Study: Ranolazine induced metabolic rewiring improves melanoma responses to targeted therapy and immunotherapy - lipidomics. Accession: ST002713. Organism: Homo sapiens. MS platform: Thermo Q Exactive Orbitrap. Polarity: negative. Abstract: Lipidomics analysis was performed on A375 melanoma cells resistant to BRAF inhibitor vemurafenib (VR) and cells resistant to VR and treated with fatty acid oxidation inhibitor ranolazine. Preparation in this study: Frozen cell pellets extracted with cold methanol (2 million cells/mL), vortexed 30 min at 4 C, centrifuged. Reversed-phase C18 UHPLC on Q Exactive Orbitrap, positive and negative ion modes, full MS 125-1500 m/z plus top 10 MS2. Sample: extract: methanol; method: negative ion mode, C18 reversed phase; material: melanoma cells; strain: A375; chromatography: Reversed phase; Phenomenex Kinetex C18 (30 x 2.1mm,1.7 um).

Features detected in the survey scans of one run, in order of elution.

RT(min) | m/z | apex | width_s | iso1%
0.05 | 142.9431 | 8.1e3 | 3 | -
0.05 | 156.0558 | 7.3e3 | 6 | -
0.05 | 277.1670 | 6.3e3 | 5 | -
0.05 | 240.1353 | 5.7e3 | 8 | -
0.06 | 403.2703 | 7.5e3 | 3 | -
0.06 | 271.1557 | 6.4e3 | 4 | -
0.07 | 431.3015 | 6.1e3 | 3 | -
0.07 | 283.1555 | 1.0e4 | 5 | -
0.07 | 189.0300 | 5.7e3 | 3 | -
0.07 | 343.1767 | 5.5e3 | 2 | -
0.09 | 191.1283 | 3.2e4 | 2 | -
0.09 | 141.0546 | 1.3e4 | 4 | -
0.09 | 207.1241 | 1.1e4 | 6 | -
0.09 | 264.9523 | 5.8e3 | 8 | -
0.09 | 146.0449 | 5.7e3 | 5 | -
0.10 | 357.1924 | 7.9e3 | 7 | -
0.10 | 200.1290 | 4.9e3 | 4 | -
0.10 | 230.1043 | 7.6e3 | 4 | -
0.10 | 222.9520 | 6.7e3 | 4 | -
0.11 | 219.1137 | 6.8e3 | 5 | -
0.12 | 198.0773 | 7.1e3 | 2 | -
0.12 | 147.0667 | 1.0e4 | 5 | -
0.12 | 313.1297 | 5.9e3 | 4 | -
0.13 | 229.1808 | 7.7e3 | 4 | -
0.13 | 260.1407 | 6.4e3 | 4 | -
0.13 | 283.2484 | 5.8e3 | 4 | -
0.14 | 255.2441 | 9.8e3 | 5 | -
0.14 | 214.1084 | 6.5e3 | 3 | -
0.14 | 316.8905 | 6.5e3 | 3 | -
0.14 | 299.0446 | 6.1e3 | 3 | -
0.14 | 145.0505 | 9.7e3 | 4 | -
0.14 | 168.0019 | 8.6e3 | 3 | -
0.15 | 140.0343 | 5.9e3 | 3 | -
0.15 | 269.1034 | 5.5e3 | 4 | -
0.15 | 283.2809 | 5.5e3 | 3 | -
0.16 | 228.1685 | 6.9e3 | 3 | -
0.29 | 348.9662 | 1.7e5 | 7 | -
0.29 | 578.8538 | 1.6e5 | 6 | -
0.31 | 542.8790 | 1.5e5 | 6 | -
0.37 | 195.0381 | 1.0e5 | 4 | -
0.38 | 214.8834 | 7.4e4 | 5 | -
0.38 | 194.9459 | 4.6e4 | 10 | -
0.38 | 252.8399 | 4.4e4 | 3 | -
0.39 | 242.1760 | 9.2e4 | 8 | -
0.39 | 505.9889 | 8.7e4 | 13 | -
0.39 | 158.9381 | 8.5e4 | 11 | -
0.39 | 160.8918 | 4.8e4 | 14 | -
0.39 | 145.0970 | 4.2e4 | 8 | -
0.39 | 243.0420 | 3.0e4 | 4 | -
0.40 | 337.2363 | 4.4e4 | 11 | -
0.40 | 176.9351 | 4.3e4 | 9 | -
0.40 | 184.9850 | 4.0e4 | 12 | -
0.41 | 354.0616 | 5.6e4 | 12 | -
0.41 | 153.0659 | 2.7e4 | 42 | -
0.41 | 342.0444 | 2.7e4 | 7 | -
0.41 | 132.0555 | 2.7e4 | 6 | -
0.42 | 299.0063 | 5.5e4 | 13 | -
0.43 | 162.8925 | 4.8e4 | 39 | -
0.45 | 381.0095 | 3.1e4 | 10 | -
0.45 | 283.0288 | 2.7e4 | 13 | -
0.45 | 298.9428 | 2.6e4 | 6 | -
0.45 | 161.8931 | 2.2e4 | 24 | -
0.45 | 399.9801 | 1.8e4 | 8 | -
0.45 | 365.0316 | 1.5e4 | 7 | -
0.45 | 250.1449 | 1.4e4 | 4 | -
0.46 | 159.8929 | 3.4e4 | 35 | -
0.46 | 317.9767 | 2.1e4 | 12 | -
0.46 | 159.9382 | 1.8e4 | 10 | -
0.46 | 262.0698 | 1.2e4 | 4 | -
0.46 | 274.9620 | 1.2e4 | 4 | -
0.47 | 221.0599 | 1.5e4 | 12 | -
0.47 | 216.1237 | 1.2e4 | 2 | -
0.47 | 285.0730 | 1.0e4 | 3 | -
0.48 | 160.9345 | 3.7e4 | 8 | -
0.48 | 144.0445 | 1.5e4 | 17 | -
0.48 | 255.1239 | 1.3e4 | 7 | -
0.48 | 376.8094 | 1.2e4 | 2 | -
0.48 | 210.9309 | 2.8e4 | 7 | -
0.48 | 194.9550 | 1.8e4 | 8 | -
0.48 | 228.0487 | 1.6e4 | 6 | -
0.49 | 128.0341 | 3.6e4 | 10 | -
0.49 | 211.9288 | 2.4e4 | 9 | -
0.49 | 182.9496 | 2.1e4 | 4 | -
0.49 | 302.0519 | 2.1e4 | 7 | -
0.49 | 308.0989 | 1.6e4 | 5 | -
0.49 | 212.9271 | 1.3e4 | 5 | -
0.49 | 268.9833 | 1.3e4 | 6 | -
0.49 | 480.9847 | 1.1e4 | 3 | -
0.50 | 606.0748 | 9.2e4 | 11 | -
0.50 | 135.8936 | 7.9e4 | 2 | -
0.50 | 565.0479 | 4.6e4 | 9 | -
0.50 | 180.8588 | 3.4e4 | 3 | -
0.50 | 316.1168 | 3.3e4 | 8 | -
0.50 | 132.8991 | 3.2e4 | 2 | -
0.50 | 177.8592 | 2.9e4 | 2 | -
0.50 | 662.1024 | 2.8e4 | 8 | -
0.50 | 133.0130 | 2.5e4 | 8 | -
0.50 | 174.0399 | 2.3e4 | 6 | -
0.50 | 137.8907 | 2.2e4 | 2 | -
0.50 | 174.8601 | 2.1e4 | 3 | -
0.50 | 182.8607 | 1.8e4 | 2 | -
0.50 | 320.0628 | 1.7e4 | 5 | -
0.50 | 176.8582 | 1.5e4 | 2 | -
0.50 | 426.0358 | 1.3e4 | 4 | -
0.50 | 147.0482 | 1.3e4 | 3 | -
0.50 | 344.0325 | 1.1e4 | 2 | -
0.50 | 196.8540 | 1.1e4 | 2 | -
0.50 | 330.0545 | 1.1e4 | 2 | -
0.50 | 192.9580 | 5.4e4 | 10 | -
0.50 | 613.1404 | 1.8e4 | 4 | -
0.50 | 350.9632 | 1.1e4 | 3 | -
0.51 | 255.2218 | 1.1e4 | 8 | -
0.52 | 140.9828 | 1.0e4 | 4 | -
0.53 | 158.9881 | 8.3e3 | 4 | -
0.53 | 168.0019 | 1.2e5 | 7 | -
0.53 | 189.0387 | 2.9e4 | 3 | -
0.54 | 164.0205 | 1.1e4 | 11 | -
0.55 | 343.2127 | 6.2e3 | 3 | -
0.55 | 182.9206 | 1.1e4 | 9 | -
0.56 | 165.0548 | 9.0e3 | 10 | -
0.56 | 221.0668 | 8.2e3 | 7 | -
0.56 | 213.0767 | 7.2e3 | 4 | -
0.56 | 194.0817 | 6.6e3 | 4 | -
0.57 | 180.1135 | 7.7e3 | 2 | -
0.57 | 299.0266 | 7.7e3 | 4 | -
0.57 | 179.1012 | 6.2e3 | 3 | -
0.57 | 177.0774 | 7.6e3 | 5 | -
0.57 | 203.9042 | 6.7e3 | 5 | -
0.57 | 206.9056 | 6.1e3 | 3 | -
0.58 | 219.1248 | 6.1e3 | 4 | -
0.58 | 209.1544 | 6.0e3 | 3 | -
0.58 | 174.0012 | 1.1e4 | 9 | -
0.58 | 331.1402 | 7.7e3 | 3 | -
0.59 | 315.1453 | 9.3e3 | 8 | -
0.59 | 241.1193 | 5.8e3 | 2 | -
0.59 | 410.9874 | 5.8e3 | 4 | -
0.59 | 229.1807 | 5.7e3 | 2 | -
0.59 | 283.1189 | 5.2e3 | 3 | -
0.60 | 180.9227 | 1.7e4 | 32 | -
0.60 | 432.9483 | 8.5e3 | 4 | -
0.60 | 296.0826 | 5.1e3 | 2 | -
0.60 | 137.0597 | 7.7e3 | 5 | -
0.60 | 289.1298 | 6.4e3 | 3 | -
0.60 | 506.9915 | 6.0e3 | 3 | -
0.61 | 313.2388 | 7.1e3 | 3 | -
0.61 | 162.9391 | 6.5e3 | 3 | -
0.62 | 161.0711 | 8.6e3 | 6 | -
0.62 | 593.1229 | 8.5e3 | 5 | -
0.62 | 243.1965 | 7.5e3 | 6 | -
0.63 | 167.1069 | 8.9e3 | 8 | -
0.63 | 343.1765 | 7.1e3 | 3 | -
0.63 | 269.1396 | 6.5e3 | 5 | -
0.64 | 331.1766 | 7.1e3 | 7 | -
0.64 | 239.0921 | 7.0e3 | 6 | -
0.64 | 232.1090 | 6.1e3 | 4 | -
0.64 | 248.9733 | 8.6e3 | 5 | -
0.64 | 166.0613 | 7.6e3 | 4 | -
0.65 | 134.8935 | 1.4e5 | 4 | -
0.65 | 136.0756 | 9.2e3 | 10 | -
0.65 | 171.1131 | 9.0e3 | 10 | -
0.66 | 204.1138 | 1.9e4 | 28 | -
0.66 | 262.1562 | 1.1e4 | 11 | -
0.66 | 177.1025 | 1.4e4 | 27 | -
0.66 | 286.1665 | 1.1e4 | 3 | -
0.66 | 247.1197 | 1.1e4 | 9 | -
0.66 | 328.9848 | 9.6e3 | 5 | -
0.66 | 147.0664 | 9.3e3 | 4 | -
0.66 | 200.1367 | 8.8e3 | 12 | -
0.66 | 227.1399 | 8.8e3 | 6 | -
0.66 | 380.8509 | 8.6e3 | 8 | -
0.66 | 196.0974 | 8.2e3 | 10 | -
0.66 | 311.2957 | 7.8e3 | 6 | -
0.66 | 130.0579 | 7.8e3 | 10 | -
0.67 | 417.2505 | 2.8e4 | 3 | -
0.67 | 141.0657 | 2.2e4 | 26 | -
0.67 | 441.1667 | 1.9e4 | 13 | -
0.67 | 216.1237 | 1.6e4 | 26 | -
0.67 | 254.9589 | 1.4e4 | 13 | -
0.67 | 475.0717 | 1.0e4 | 3 | -
0.67 | 386.9428 | 1.0e4 | 10 | -
0.67 | 174.1128 | 9.5e3 | 8 | -
0.67 | 194.0816 | 8.3e3 | 2 | -
0.67 | 193.0864 | 7.9e3 | 8 | -
0.67 | 146.0812 | 7.5e3 | 9 | -
0.68 | 491.1932 | 5.4e4 | 12 | 37
0.68 | 125.0708 | 3.8e4 | 34 | -
0.68 | 401.1449 | 1.3e4 | 14 | -
0.68 | 343.2123 | 9.6e3 | 4 | -
0.68 | 226.1446 | 9.2e3 | 9 | -
0.68 | 156.1020 | 8.9e3 | 9 | -
0.68 | 256.1997 | 8.5e3 | 4 | -
0.68 | 134.0712 | 8.1e3 | 4 | -
0.69 | 417.0604 | 3.7e4 | 4 | 57
0.69 | 222.1244 | 2.6e4 | 13 | -
0.69 | 269.1509 | 2.4e4 | 26 | -
0.69 | 193.0976 | 2.2e4 | 15 | -
0.69 | 141.0546 | 1.6e4 | 63 | -
0.69 | 239.1651 | 1.6e4 | 8 | -
0.69 | 235.1337 | 1.5e4 | 17 | -
0.69 | 255.1241 | 1.3e4 | 8 | -
